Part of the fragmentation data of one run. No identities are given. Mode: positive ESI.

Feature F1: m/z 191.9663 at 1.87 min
strong (>30%): 148.1114 149.1217 142.9537
medium (5-30%): 134.0966 131.9541 98.9709 150.9710 131.0793 135.0153 131.0603 146.1060 132.9579 138.9721 160.1134

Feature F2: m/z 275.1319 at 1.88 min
strong (>30%): 119.0599
medium (5-30%): 132.9582 173.9616 142.9551 191.9721 149.9659 97.0591 209.9808 150.9684
weak (<5%): 158.9385 114.9482 46.0459 50.0330 168.9382

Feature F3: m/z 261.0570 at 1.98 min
strong (>30%): 98.9743
medium (5-30%): 116.9867 119.0586 132.0623 183.0358 109.0636 115.0367 132.9526 158.9975 198.9777 156.0132 151.1265 172.1036 177.0087

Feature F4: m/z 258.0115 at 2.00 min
strong (>30%): 132.9586 98.9741
medium (5-30%): 199.0005 114.9458 173.9593 191.9710 183.0950 143.9594 155.0149 159.9498 131.9531 149.9606 158.9994 186.0208

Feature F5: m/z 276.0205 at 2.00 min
strong (>30%): 132.9567 173.9621 191.9735
medium (5-30%): 142.9519 150.9711 98.9738 158.9380 209.9810 229.1333 108.9488 195.0066 149.9603 130.9631 155.0113

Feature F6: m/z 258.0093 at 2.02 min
strong (>30%): 98.9731 132.9584
medium (5-30%): 114.9474 142.9521 150.9681 177.0078 199.0037 153.0124 185.9964 139.9890 184.0003 180.9514 119.0533 158.9304

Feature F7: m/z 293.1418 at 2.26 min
strong (>30%): 201.1025 173.1071
medium (5-30%): 191.9699 142.9520 173.9611 202.1097 174.1122 150.9672 219.1041 130.9835 132.9733 132.0659 133.0742 156.1000

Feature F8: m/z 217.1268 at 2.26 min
strong (>30%): 132.9578 142.9573 114.9477
medium (5-30%): 150.9691 98.9749 131.9463 155.9771 116.9349 119.0625 116.9824 100.9418 100.9618 149.9601 187.1289

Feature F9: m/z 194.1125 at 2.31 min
strong (>30%): 148.1127 134.0960 149.1200
medium (5-30%): 120.0797 150.1257 135.1020 122.0956 132.0804
weak (<5%): 179.0968 133.0860 136.1057 98.9745 119.0721 106.0631

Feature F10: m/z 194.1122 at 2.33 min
strong (>30%): 148.1120 134.0960 149.1193
medium (5-30%): 132.0812 150.1250 132.9603 135.1007 121.0855 98.9726 122.0960 146.0579 179.0917 117.0517 147.8515

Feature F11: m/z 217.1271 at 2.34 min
strong (>30%): 119.0601 132.9584
medium (5-30%): 114.9462 120.0634 98.9744 150.9670 121.0733 131.9516 142.9536 141.0582 158.0878 149.9617 121.0597 99.9815

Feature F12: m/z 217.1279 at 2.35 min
strong (>30%): 119.0595 132.9574
medium (5-30%): 159.0914 98.9734 142.9567 199.1237 150.9699 120.0644 114.9478 187.0883 145.0716 132.0670 200.1357 143.9612

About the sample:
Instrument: impact
Extract: aerosol headspace collection
Material: sea spray aerosol
Method: injection 10 uL
Study: CAICE CARB C18 Aerosol Headspace Samples Maxis Impact LCMS Runs
Keywords: CAICE
